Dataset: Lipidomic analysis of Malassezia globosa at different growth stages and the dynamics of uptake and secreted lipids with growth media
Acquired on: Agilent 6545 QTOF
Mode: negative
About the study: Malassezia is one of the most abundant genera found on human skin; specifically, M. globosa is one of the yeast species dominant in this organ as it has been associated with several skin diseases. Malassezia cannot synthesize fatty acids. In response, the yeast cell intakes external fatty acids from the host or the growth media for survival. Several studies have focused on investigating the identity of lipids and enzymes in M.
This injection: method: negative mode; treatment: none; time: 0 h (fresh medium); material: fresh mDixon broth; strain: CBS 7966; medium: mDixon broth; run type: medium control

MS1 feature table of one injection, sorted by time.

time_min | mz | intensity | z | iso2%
18.42 | 1025.163 | 3.0e3 | 1 | 95
18.43 | 461.331 | 1.2e3 | - | -
18.43 | 472.315 | 1.1e3 | - | -
18.43 | 666.607 | 1.1e3 | - | -
18.44 | 501.321 | 1.0e3 | - | -
18.44 | 313.079 | 1.8e3 | - | -
18.44 | 937.113 | 1.1e3 | - | -
18.45 | 490.318 | 1.0e3 | - | -
18.45 | 165.041 | 2.7e3 | - | -
18.45 | 1463.339 | 1.1e3 | 1 | -
18.46 | 559.329 | 1.4e3 | - | -
18.46 | 1057.052 | 1.2e3 | - | -
18.48 | 223.028 | 2.4e3 | - | -
18.48 | 1055.046 | 1.1e3 | - | -
18.48 | 1222.133 | 1.8e3 | - | -
18.50 | 247.061 | 1.2e3 | - | -
18.52 | 132.868 | 1.5e3 | - | -
18.52 | 201.023 | 1.3e3 | - | -
18.54 | 529.323 | 1.0e3 | - | -
18.55 | 1162.168 | 1.7e3 | - | -
18.55 | 232.013 | 1.2e3 | - | -
18.55 | 177.002 | 1.1e3 | - | -
18.57 | 1085.130 | 1.0e3 | - | -
18.57 | 461.331 | 1.0e3 | - | -
18.58 | 206.014 | 1.3e3 | - | -
18.58 | 1312.214 | 1.0e3 | - | -
18.58 | 218.053 | 1.0e3 | - | -
18.59 | 143.901 | 2.8e3 | - | -
18.59 | 414.325 | 1.0e3 | - | -
18.61 | 142.925 | 1.3e3 | - | -
18.62 | 982.990 | 1.7e3 | - | -
18.63 | 149.005 | 1.8e3 | - | -
18.63 | 174.024 | 1.2e3 | - | -
18.64 | 207.011 | 1.2e3 | - | -
18.64 | 161.004 | 1.0e3 | - | -
18.66 | 148.008 | 1.0e3 | - | -
18.67 | 501.306 | 1.1e3 | - | -
18.68 | 503.321 | 1.1e3 | - | -
18.69 | 462.313 | 1.6e3 | - | -
18.69 | 145.049 | 1.3e3 | - | -
